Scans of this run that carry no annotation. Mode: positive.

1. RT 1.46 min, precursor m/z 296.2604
121.0274 27
149.0227 999
205.0851 163
279.1592 191

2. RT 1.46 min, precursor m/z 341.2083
88.1133 103
99.0799 55
107.0485 152
135.0783 251
152.0658 61
158.0703 69
161.0610 56
163.1111 999
173.0967 87
184.0760 119
191.0998 76
219.1387 471
229.0272 83
254.2585 158
265.0509 72
296.8817 57
323.2634 99
341.2072 672

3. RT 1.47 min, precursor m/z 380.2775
102.1275 999
149.0208 26
149.0326 27
251.0499 156
251.0903 26
279.0801 27
338.9729 78
345.2215 20
363.1651 31
363.3063 137
363.3440 52
380.2778 347

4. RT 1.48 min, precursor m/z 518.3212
59.0594 6
104.1091 12
109.1011 11
146.9798 88
159.0676 67
240.2694 16
313.2757 95
381.3008 93
381.3318 20
433.1497 16
441.3300 16
458.0225 6
459.2446 246
459.2911 34
483.3708 23
501.3393 6
518.3249 999

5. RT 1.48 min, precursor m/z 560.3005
58.8881 41
59.0616 324
280.2945 60
525.9061 82
560.3030 999

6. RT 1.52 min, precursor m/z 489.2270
59.0636 25
85.0763 9
105.0707 164
119.0486 22
185.0905 40
211.0936 65
249.1127 126
295.1931 17
357.3162 37
369.1632 57
369.1786 37
383.1436 68
383.1624 19
392.3383 44
392.3547 78
409.3835 110
429.2550 31
489.2266 999

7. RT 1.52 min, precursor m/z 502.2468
71.0862 22
89.0628 61
121.0658 57
133.0833 88
165.0917 88
177.1147 58
209.1132 26
247.2086 76
291.2336 133
359.2086 271
361.2710 75
443.2759 36
485.3496 999
502.2508 136

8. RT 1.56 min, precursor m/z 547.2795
59.0614 79
133.0827 26
184.0763 64
185.0815 22
248.2107 8
269.2119 11
269.2975 11
279.1207 11
291.2320 8
292.2289 32
336.2609 12
404.2277 33
468.8399 14
529.3491 60
530.3853 192
545.5383 15
545.6454 23
547.2773 999

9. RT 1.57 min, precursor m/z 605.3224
59.0611 37
102.1297 11
261.2209 16
301.1400 17
327.1864 48
327.2475 92
442.3060 20
442.3288 41
501.1756 14
518.3356 29
588.4230 151
588.4528 16
605.3205 999

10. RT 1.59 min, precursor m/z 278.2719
57.0721 28
71.0875 23
89.0593 53
98.9765 140
107.0715 61
121.0917 34
149.0232 999
158.0123 335
190.1530 31
201.1240 23
205.0855 333
218.0291 37
218.0652 58
243.1258 75
261.1490 29
261.2092 26
261.2427 554
278.2692 138

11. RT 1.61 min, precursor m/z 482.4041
282.2720 27
339.2834 66
341.2685 999
465.3832 142
482.4077 238

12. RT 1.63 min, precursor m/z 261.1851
55.0591 25
93.0299 22
97.0999 55
98.9742 75
99.9807 64
121.0271 243
135.0811 68
149.0591 435
149.0864 22
158.9939 37
159.0345 35
159.0867 46
163.0760 35
177.0874 61
191.1061 138
203.1443 81
243.1721 84
261.1833 999

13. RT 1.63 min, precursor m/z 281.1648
57.0708 22
121.0269 68
122.0310 37
149.0223 523
150.0258 835
151.0275 999
205.0864 38
206.0864 95
207.0923 228
245.2281 25
263.2326 39
281.1667 402

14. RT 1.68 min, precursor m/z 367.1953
59.0623 13
88.1124 285
89.1145 109
105.0006 8
109.0996 10
139.0119 11
173.0651 12
191.0292 10
279.0976 13
322.2996 17
349.2823 14
349.3099 7
349.3271 17
367.1951 999

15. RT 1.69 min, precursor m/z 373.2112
59.0627 21
86.0940 11
132.1355 28
271.9445 89
271.9508 13
281.2428 27
355.3850 75
356.1147 60
373.2117 999

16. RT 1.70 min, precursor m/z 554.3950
104.1072 31
184.0676 94
242.2528 29
276.1966 31
413.2777 25
413.2890 25
413.2998 135
413.3184 25
457.1825 40
457.2090 86
494.2188 41
496.3401 999
511.2523 56
518.2547 308

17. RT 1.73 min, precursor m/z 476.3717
85.0262 12
121.1035 19
313.2644 43
313.2872 24
331.2857 13
363.1741 45
364.1830 35
415.2219 59
415.9967 15
418.3246 10
420.2378 25
433.2348 259
441.3161 33
459.2491 16
459.2779 10
459.2864 29
459.3066 16
476.3719 999

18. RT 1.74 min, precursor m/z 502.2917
88.1136 16
89.0631 15
95.0883 6
120.9643 23
135.1153 7
164.0019 27
164.0116 13
195.1268 8
215.0983 19
339.2910 153
361.2716 41
405.3549 94
422.3813 39
441.2274 27
459.2476 193
485.3424 24
485.3630 9
502.2888 999

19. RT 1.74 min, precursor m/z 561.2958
59.0627 77
104.1041 17
283.2320 7
501.1895 19
502.2169 53
502.2441 22
544.3953 10
561.3032 999

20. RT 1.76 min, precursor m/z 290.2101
55.0574 23
83.0823 53
84.0833 33
85.0663 120
111.1148 28
118.0895 48
127.0744 30
171.1147 12
230.1534 314
231.1402 108
249.0439 14
255.1338 28
255.1586 57
273.1642 29
273.1875 29
290.2114 999

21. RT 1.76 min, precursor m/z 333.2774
59.0642 26
91.0579 33
185.1185 16
194.9051 24
315.2341 10
333.2755 999

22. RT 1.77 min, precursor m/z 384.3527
59.0647 206
88.1124 27
107.0485 27
109.1057 27
123.1187 72
137.1414 30
191.1762 71
207.1770 28
227.1268 39
281.1794 43
301.1433 90
302.1463 299
331.2942 94
343.1919 999
349.3148 228
366.2478 49
366.3309 148
367.3283 214

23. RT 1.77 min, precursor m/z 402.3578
205.0530 19
267.2664 17
283.2625 740
301.1450 52
343.1963 261
344.2103 19
384.3548 15
385.2866 26
402.3577 999

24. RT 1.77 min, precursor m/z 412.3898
59.0627 266
100.1140 23
101.0589 14
102.1236 28
102.1309 23
255.1304 22
293.1890 47
322.2799 24
352.2053 26
354.3394 77
377.2460 9
395.2814 99
412.3943 999

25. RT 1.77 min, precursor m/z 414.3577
59.0633 29
60.0792 26
85.0293 34
88.1128 77
102.1264 28
121.0279 17
144.1003 15
219.1431 14
271.1503 39
294.1838 37
301.1465 22
347.2941 12
355.2875 23
379.3502 24
397.2369 52
397.2805 12
397.3115 43
414.3569 999

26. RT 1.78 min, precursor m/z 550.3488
124.9994 25
184.0723 330
272.2462 8
272.2578 30
272.3003 8
277.1857 58
327.2838 30
367.2966 14
491.2277 29
491.2685 29
533.2749 13
533.2934 13
550.3483 999

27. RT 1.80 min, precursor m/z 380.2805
60.0825 28
89.0604 47
102.1285 598
113.1332 29
133.0862 70
149.0211 35
177.1085 43
195.1236 251
205.0797 31
233.0739 28
251.0458 219
338.9795 30
363.2044 28
363.3098 999
380.2780 312

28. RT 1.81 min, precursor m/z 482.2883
89.0587 22
133.0882 29
177.1113 33
282.2786 38
283.1642 24
283.1774 38
339.2890 51
340.2995 28
341.2708 999
464.2985 45
465.3830 236

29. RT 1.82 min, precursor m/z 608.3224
104.1108 27
149.0208 27
162.9433 13
184.0706 44
205.0868 26
279.1563 12
309.2023 24
313.1430 63
313.2949 24
433.2073 17
445.2113 49
489.2445 11
492.2732 74
532.3361 20
548.2563 21
548.3049 46
550.3457 100
608.3242 999

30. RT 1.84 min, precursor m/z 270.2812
57.0708 974
60.0474 999
69.0675 226
69.0729 733
85.0994 250
95.0848 728
99.0783 540
102.0948 274
149.0207 663
157.0980 340
158.1465 682
169.0972 517
169.1066 517
199.1451 766
253.1449 648
253.1590 432
253.1786 648
253.2314 432

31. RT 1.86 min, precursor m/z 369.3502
58.0668 84
59.0612 226
59.0677 149
255.2050 331
282.2693 46
284.2269 280
284.2517 93
301.1413 96
327.0646 200
334.2812 202
351.3423 104
369.3448 999

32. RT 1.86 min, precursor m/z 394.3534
57.0704 23
85.1033 24
133.0796 41
133.0905 44
195.1207 144
303.1869 67
334.1728 130
377.2628 331
377.3243 999

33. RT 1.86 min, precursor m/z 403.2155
283.2600 71
284.2657 129
343.1950 999

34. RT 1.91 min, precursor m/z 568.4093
184.0718 108
492.3456 55
510.3551 999
568.4090 162

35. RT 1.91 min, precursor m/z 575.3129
59.0621 84
149.0212 55
150.0284 20
205.0835 48
279.1337 8
279.1625 127
280.1615 121
297.1862 47
297.2317 32
493.3483 25
533.3536 21
575.3113 999

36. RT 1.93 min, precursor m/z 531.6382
104.1086 43
164.0072 63
327.2919 45
359.3141 51
368.2780 29
368.2918 83
390.2679 34
390.3015 53
390.3135 117
442.2402 52
470.2607 41
471.7495 75
473.2671 999
488.2499 55
488.2719 51
513.3461 43

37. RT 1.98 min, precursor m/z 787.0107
473.2655 194
532.3362 999
787.0107 285

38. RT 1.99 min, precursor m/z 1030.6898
473.2618 8
510.3555 48
532.3406 29
776.0185 8
1019.7082 159
1020.7222 5
1030.6890 999

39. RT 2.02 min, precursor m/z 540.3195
104.1077 120
203.0058 25
228.2643 37
262.0829 41
262.1069 22
372.9727 23
377.1746 30
473.2586 124
473.2787 47
482.3557 155
489.2297 30
489.2468 30
492.2629 35
523.3932 27
523.4188 49
532.3351 492
532.3707 81
540.3220 999

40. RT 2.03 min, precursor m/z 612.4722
104.1067 131
449.1942 57
471.3680 47
473.2693 55
496.2667 42
510.3525 768
511.3585 999
511.3923 58
512.3596 55
528.2161 43
532.3402 99
536.3440 50
540.3163 44
548.2886 50
549.3136 63
550.3168 119
552.3187 69
612.4740 50

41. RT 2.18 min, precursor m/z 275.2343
98.9733 22
107.0486 511
121.0268 33
121.0670 32
135.0798 999
149.0617 24
149.0962 67
154.9724 41
163.1103 712
177.1239 45
191.1440 142
205.1603 176
219.1793 25
256.9643 111
258.1389 24
275.2361 794

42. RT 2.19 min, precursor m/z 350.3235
57.0752 62
89.0597 105
98.9846 30
133.0879 30
151.0954 601
183.2164 24
266.1573 62
290.2453 37
291.1754 22
315.2012 23
315.2809 34
332.2921 24
333.1747 24
333.1933 56
333.2384 40
333.2633 40
333.3012 999
350.3207 915

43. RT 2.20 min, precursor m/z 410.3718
59.0627 199
88.1146 28
132.1384 44
148.9927 12
149.9893 11
150.9870 44
168.9997 27
281.1133 15
310.1816 23
319.2052 13
360.3646 14
369.1429 10
369.2060 63
393.2321 37
393.2529 46
393.2781 34
393.3096 27
410.3749 999

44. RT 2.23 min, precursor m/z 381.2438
102.1276 143
103.0884 40
103.1306 60
107.0523 42
121.0313 41
133.0597 42
135.0816 106
149.0259 35
149.0593 225
161.0931 43
163.1131 108
175.1108 39
203.1436 191
223.1458 47
255.1449 41
282.2964 39
363.3369 71
381.2419 999

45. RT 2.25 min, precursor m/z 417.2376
59.0625 76
119.0903 11
145.0932 16
279.2160 31
295.1874 31
296.1988 41
297.1921 61
298.2779 20
301.2177 26
335.1293 43
339.2398 31
357.1413 11
357.2190 24
381.3047 20
382.3073 33
399.3246 101
399.3553 13
417.2430 999

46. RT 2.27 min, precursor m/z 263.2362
67.0576 70
79.0549 38
81.0723 58
95.0820 187
101.0075 215
104.9884 66
104.9985 22
111.0775 67
113.0611 45
143.0078 102
143.0576 26
161.9088 27
203.0770 122
203.1022 30
245.2209 167
245.2360 150
263.2397 999

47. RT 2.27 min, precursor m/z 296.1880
121.0278 33
149.0231 999
205.0857 180
279.1586 196

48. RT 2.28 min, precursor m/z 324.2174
65.0388 13
97.0624 8
99.0821 8
131.0727 63
149.0241 298
205.0840 66
205.0962 68
279.0923 13
279.1544 316
289.1657 181
289.2601 54
306.2809 55
307.1992 14
307.2561 41
307.2747 69
324.2195 999

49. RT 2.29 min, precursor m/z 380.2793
60.0822 43
102.1284 999
139.0754 32
149.0269 157
193.1441 172
195.1230 29
205.0904 30
222.1440 62
238.1283 53
250.1797 33
251.0484 232
279.1630 104
279.2221 155
334.2914 101
363.2188 39
363.3210 39
378.2867 40
380.2787 920

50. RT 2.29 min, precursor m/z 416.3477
59.0633 289
88.1100 29
102.1272 26
295.1999 142
296.1937 757
297.2847 225
335.2509 32
356.2177 185
356.2467 99
374.2271 67
381.3379 68
399.2497 70
399.3194 261
399.3423 104
416.3495 999

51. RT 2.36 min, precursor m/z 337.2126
59.0627 999
119.0868 22
279.0880 65
337.2144 837

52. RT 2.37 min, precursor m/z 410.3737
59.0625 289
86.0973 19
88.1101 19
104.9948 8
132.1377 85
175.1043 11
309.2008 22
352.2127 8
352.3293 8
369.1894 16
393.3245 70
410.3706 999

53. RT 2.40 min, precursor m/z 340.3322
59.0621 776
71.0870 69
79.0540 73
85.0630 51
135.0835 95
137.1287 96
282.2821 999
305.2662 96
312.3325 97
322.2058 74
322.2701 221
323.2903 295
323.3094 345

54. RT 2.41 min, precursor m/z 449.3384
59.0626 177
97.0725 15
151.0793 9
171.1052 10
171.1496 78
329.1960 40
389.2238 44
449.3413 999

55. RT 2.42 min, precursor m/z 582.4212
184.0716 51
301.1303 35
301.1465 105
302.1454 23
327.0810 92
327.2231 87
327.2426 52
459.2110 28
461.2337 52
506.3622 159
524.3361 20
524.3726 999

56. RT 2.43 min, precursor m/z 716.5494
89.0638 14
133.0920 9
221.1376 22
242.2832 17
376.3159 29
461.1533 16
546.3646 35
601.5253 64
681.5252 19
699.3799 29
699.4873 39
716.5438 999

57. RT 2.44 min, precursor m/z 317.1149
256.2645 245
256.9661 80
257.2645 783
258.2701 43
317.1122 999

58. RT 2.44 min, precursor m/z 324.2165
107.0454 18
107.0519 27
123.0720 19
149.0213 361
201.1294 37
205.0871 177
265.1233 43
279.1537 141
279.1693 80
282.1527 59
283.0579 15
289.1570 44
289.2513 15
306.2484 31
306.2769 46
307.2495 61
307.2758 183
324.2135 999

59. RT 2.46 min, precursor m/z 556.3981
242.2921 38
278.1683 34
301.1407 999
459.2120 63
478.3152 32
498.3071 21
520.2655 51
556.3974 142

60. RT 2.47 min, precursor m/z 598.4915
104.1060 29
111.1198 18
213.2222 19
221.1449 19
279.1450 29
301.1383 52
301.2726 35
320.2708 46
343.1032 40
343.1851 37
447.3599 72
545.3746 40
563.4400 51
581.3385 31
581.4446 27
581.4746 93
581.5342 41
598.4836 999

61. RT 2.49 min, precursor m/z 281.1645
121.0280 40
122.0330 60
123.0315 41
149.0221 571
150.0264 677
151.0281 999
205.0893 47
206.0900 110
207.0919 193
281.1654 309

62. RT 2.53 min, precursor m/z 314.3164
59.0624 999
88.1126 49
91.0551 189
92.0592 108
149.0230 334
150.0239 230
206.0846 97
206.0988 75
230.1006 53
254.2570 56
254.2890 146
256.2630 762
279.2385 80
279.2697 73
296.1658 60
296.3332 236
297.2456 218
297.2766 195

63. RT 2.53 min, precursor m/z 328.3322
58.8886 27
59.0628 794
98.9835 17
270.2769 82
270.2998 39
310.3073 210
310.3505 22
311.2115 27
311.2597 20
311.2964 227
328.3319 999

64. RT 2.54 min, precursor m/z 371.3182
59.0616 383
60.0841 39
102.1297 620
109.1061 52
119.0890 55
129.0513 114
181.0550 68
195.0693 47
270.2762 658
353.3583 999
354.3064 94
354.3342 220
354.3668 94

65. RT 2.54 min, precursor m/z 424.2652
88.1146 10
105.0742 22
123.0812 24
225.1263 64
239.1470 132
308.2967 75
321.2054 29
323.2054 77
365.1446 20
371.3254 62
383.2311 94
407.2729 86
407.3416 298
424.2636 999

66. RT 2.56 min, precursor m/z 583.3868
163.1148 27
203.1387 56
219.1737 999
271.2902 43
301.1369 46
482.3270 35
520.2743 36
547.2217 25
583.3873 941

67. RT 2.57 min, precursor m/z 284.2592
57.0726 50
88.1118 25
129.0989 30
149.0280 73
198.2209 253
199.9721 28
223.7806 30
242.2443 116
249.1852 21
267.1451 32
284.2597 999

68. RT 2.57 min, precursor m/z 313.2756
57.0697 25
67.0535 28
69.0708 35
91.0546 836
93.0354 22
121.0254 57
149.0229 999
165.1317 29
205.0878 350
212.0932 115
212.1265 49
239.0667 61
268.1819 28
268.2714 190
295.1917 77
296.1966 29

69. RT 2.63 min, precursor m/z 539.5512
184.0735 78
261.1020 43
270.2790 999
479.1928 78
479.2252 22
503.4627 559
521.3843 39
539.5521 350

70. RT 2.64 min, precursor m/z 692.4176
119.0838 53
279.1207 22
295.1152 25
301.1365 25
413.2528 21
413.2825 49
414.2657 32
414.2877 45
545.2530 68
563.2627 141
563.2893 30
577.5193 340
601.3091 103
619.3429 34
675.3882 999
692.4179 768

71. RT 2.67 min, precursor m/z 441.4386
59.0618 304
88.1119 843
89.0731 24
89.1164 67
163.1252 33
321.2051 413
321.2471 46
336.3152 47
354.3396 80
370.3027 196
380.2513 50
381.0540 116
381.2482 423
381.2714 72
383.3016 859
383.3236 33
406.3811 86
441.4345 999

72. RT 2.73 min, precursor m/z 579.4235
301.1393 999
570.9163 23
579.4267 141

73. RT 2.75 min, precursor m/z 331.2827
57.0725 124
91.0538 535
92.0571 220
95.0839 256
149.0218 337
150.0239 428
205.0896 156
206.0826 63
206.0959 298
221.2346 65
239.2425 220
240.0731 169
249.0543 69
282.2565 110
301.1672 76
313.2756 846
314.1482 999
314.2818 77

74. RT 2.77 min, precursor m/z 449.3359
59.0629 386
59.0748 52
88.1143 18
149.0645 24
292.9751 50
449.3383 999

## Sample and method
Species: Mus musculus
Sample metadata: time: 16 weeks of age; material: dorsal root ganglia; treatment: high-fat diet; strain: C57BL/6
Dataset: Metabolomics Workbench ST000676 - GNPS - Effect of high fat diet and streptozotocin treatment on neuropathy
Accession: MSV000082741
